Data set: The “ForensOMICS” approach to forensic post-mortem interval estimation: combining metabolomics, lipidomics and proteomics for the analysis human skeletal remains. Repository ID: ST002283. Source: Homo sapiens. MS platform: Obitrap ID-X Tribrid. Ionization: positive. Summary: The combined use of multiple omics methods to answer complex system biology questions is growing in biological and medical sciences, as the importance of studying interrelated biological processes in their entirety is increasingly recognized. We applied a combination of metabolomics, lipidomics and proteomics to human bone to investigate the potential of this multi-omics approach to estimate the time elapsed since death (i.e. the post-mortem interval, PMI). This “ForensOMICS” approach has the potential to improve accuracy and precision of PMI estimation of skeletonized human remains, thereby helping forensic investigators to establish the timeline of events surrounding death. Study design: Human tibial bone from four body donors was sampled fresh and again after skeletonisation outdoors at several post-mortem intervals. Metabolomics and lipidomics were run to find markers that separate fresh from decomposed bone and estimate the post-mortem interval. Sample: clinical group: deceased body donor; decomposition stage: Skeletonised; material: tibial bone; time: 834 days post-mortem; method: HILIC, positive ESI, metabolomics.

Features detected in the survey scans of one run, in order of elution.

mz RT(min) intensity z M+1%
232.154 4.15 1.0e5 - -
553.019 4.15 5.6e4 - -
147.087 4.16 6.5e4 - -
363.165 4.17 8.2e4 - -
125.071 4.17 5.1e4 - -
226.118 4.18 2.1e5 - -
170.092 4.18 1.1e5 - -
424.219 4.18 1.0e5 - -
252.133 4.18 7.9e4 - -
524.708 4.18 7.3e4 - -
153.065 4.18 7.2e4 - -
842.023 4.18 7.0e4 - -
866.096 4.18 6.7e4 - -
627.100 4.18 6.6e4 - -
162.063 4.18 5.9e4 - -
612.425 4.18 5.8e4 - -
116.081 4.18 5.3e4 - -
844.585 4.18 5.2e4 - -
385.148 4.18 5.1e4 - -
384.224 4.18 4.7e4 - -
892.539 4.18 4.6e4 - -
282.144 4.18 4.5e4 - -
130.162 4.18 4.2e4 - -
133.031 4.20 2.0e5 - -
441.245 4.20 9.5e4 - -
328.197 4.20 9.2e4 - -
279.157 4.20 7.4e4 - -
201.123 4.21 2.5e5 - -
113.107 4.21 2.1e5 - -
150.058 4.21 1.0e5 - -
311.170 4.21 8.2e4 - -
135.091 4.21 7.1e4 - -
300.155 4.21 7.1e4 - -
685.564 4.21 5.8e4 - -
385.208 4.21 5.4e4 - -
172.040 4.21 5.3e4 - -
887.608 4.21 5.0e4 - -
346.139 4.21 4.8e4 - -
626.062 4.21 4.6e4 - -
160.133 4.21 2.3e5 - -
154.097 4.21 1.7e5 - -
139.047 4.21 1.1e5 - -
275.102 4.21 9.2e4 - -
596.377 4.21 7.8e4 - -
428.249 4.21 7.4e4 - -
710.447 4.21 6.0e4 - -
463.227 4.21 4.8e4 - -
305.156 4.21 4.8e4 - -
393.188 4.21 4.8e4 - -
666.130 4.21 4.6e4 - -
494.318 4.21 4.5e4 - -
141.102 4.21 4.3e4 - -
158.128 4.22 1.1e5 - -
669.323 4.25 1.7e5 1 28
156.076 4.25 1.4e5 - -
312.155 4.25 1.2e5 - -
351.164 4.25 1.2e5 - -
539.383 4.25 1.0e5 - -
247.107 4.25 8.6e4 - -
325.148 4.25 6.4e4 - -
489.243 4.25 5.7e4 - -
464.633 4.25 5.1e4 - -
467.261 4.26 6.6e4 - -
337.148 4.26 5.2e4 - -
356.192 4.26 4.9e4 - -
315.166 4.26 4.7e4 - -
343.197 4.26 4.7e4 - -
612.759 4.26 4.7e4 - -
592.418 4.27 1.4e5 - -
110.060 4.27 9.7e4 - -
378.175 4.27 9.0e4 - -
721.505 4.27 8.8e4 - -
329.181 4.27 8.3e4 - -
365.180 4.27 7.6e4 - -
866.598 4.27 5.0e4 - -
708.510 4.27 4.7e4 - -
152.081 4.27 4.5e4 - -
165.102 4.28 4.7e4 - -
158.092 4.29 5.1e4 - -
114.102 4.31 2.2e5 - -
184.108 4.31 6.7e4 - -
238.118 4.31 5.5e4 - -
455.261 4.31 4.3e4 - -
194.117 4.32 1.2e5 - -
236.100 4.32 1.1e5 - -
111.091 4.32 8.8e4 - -
820.010 4.32 7.4e4 - -
240.095 4.32 6.9e4 - -
214.118 4.32 6.6e4 - -
735.021 4.32 5.2e4 - -
115.086 4.32 4.7e4 - -
343.161 4.32 4.5e4 - -
365.143 4.32 4.5e4 - -
864.534 4.32 4.4e4 - -
272.149 4.34 2.6e5 1 11
252.095 4.34 7.2e4 - -
311.134 4.34 4.9e4 - -
414.234 4.34 4.1e4 - -
236.127 4.36 6.1e4 - -
166.086 4.37 7.4e4 - -
281.123 4.38 6.0e4 - -
173.461 4.39 1.2e5 - -
132.101 4.39 6.6e4 - -
532.239 4.39 4.2e4 - -
100.087 4.40 1.0e5 - -
115.075 4.40 5.3e4 - -
153.102 4.40 4.4e4 - -
762.531 4.41 9.9e4 1 55
461.082 4.42 8.2e4 - -
158.092 4.42 7.1e4 - -
156.113 4.42 6.1e4 - -
384.235 4.42 5.3e4 - -
279.069 4.42 4.9e4 - -
307.137 4.43 1.1e5 - -
523.046 4.43 6.8e4 - -
525.043 4.43 4.9e4 - -
459.085 4.44 1.3e5 - -
285.155 4.44 1.1e5 - -
371.192 4.44 7.2e4 - -
192.159 4.44 4.5e4 - -
238.058 4.45 8.8e4 - -
208.107 4.45 7.5e4 - -
268.128 4.45 5.9e4 - -
418.058 4.45 5.6e4 - -
155.081 4.46 6.8e4 - -
296.043 4.46 6.8e4 - -
841.522 4.46 5.7e4 - -
245.160 4.46 4.8e4 - -
126.066 4.47 1.4e5 - -
128.081 4.47 1.1e5 - -
305.156 4.47 5.8e4 - -
562.481 4.47 5.8e4 - -
172.108 4.47 5.3e4 - -
242.113 4.47 5.1e4 - -
134.071 4.47 4.5e4 - -
369.177 4.47 4.5e4 - -
228.232 4.47 4.3e4 - -
569.068 4.47 4.3e4 - -
183.076 4.48 2.5e5 - -
710.446 4.48 7.0e4 - -
294.125 4.48 5.1e4 - -
238.118 4.48 4.4e4 - -
564.071 4.48 4.2e4 - -
316.197 4.49 7.4e4 - -
286.175 4.49 5.8e4 - -
202.118 4.49 5.4e4 - -
625.727 4.49 5.3e4 - -
539.717 4.49 4.8e4 - -
653.412 4.49 4.7e4 - -
329.192 4.50 1.5e5 - -
271.176 4.50 1.1e5 - -
109.076 4.50 4.7e4 - -
342.213 4.51 2.7e5 1 17
169.097 4.51 6.6e4 - -
253.129 4.51 6.4e4 - -
456.245 4.51 5.0e4 - -
146.092 4.53 5.0e4 - -
229.129 4.53 4.6e4 - -
143.081 4.54 1.1e5 - -
197.092 4.54 1.1e5 - -
198.123 4.54 6.1e4 - -
309.095 4.54 5.5e4 - -
181.144 4.55 2.1e5 - -
329.181 4.55 1.3e5 - -
621.769 4.55 9.1e4 - -
213.170 4.55 6.8e4 - -
168.065 4.55 6.2e4 - -
312.166 4.55 6.2e4 - -
400.219 4.55 5.9e4 - -
114.102 4.56 8.7e4 - -
721.505 4.61 1.2e5 - -
249.123 4.61 1.0e5 - -
195.160 4.61 8.9e4 - -
351.163 4.61 8.5e4 - -
422.201 4.61 8.5e4 - -
281.122 4.61 7.7e4 - -
312.155 4.61 6.8e4 - -
554.392 4.61 6.0e4 - -
118.122 4.61 5.6e4 - -
820.509 4.61 5.0e4 - -
622.394 4.61 4.6e4 - -
166.097 4.61 4.6e4 - -
383.192 4.61 4.4e4 - -
492.376 4.61 4.3e4 - -
887.607 4.61 4.2e4 - -
144.113 4.62 3.0e5 - -
866.095 4.62 5.7e4 2 59
248.100 4.63 5.3e4 - -
181.097 4.63 4.7e4 - -
266.110 4.64 1.2e5 - -
244.128 4.64 1.1e5 - -
397.208 4.64 5.3e4 - -
170.128 4.65 1.2e5 - -
585.334 4.65 5.2e4 - -
121.076 4.65 5.1e4 - -
158.117 4.65 5.1e4 - -
134.117 4.65 5.0e4 - -
292.175 4.65 4.8e4 - -
776.484 4.65 4.5e4 - -
885.548 4.65 4.2e4 - -
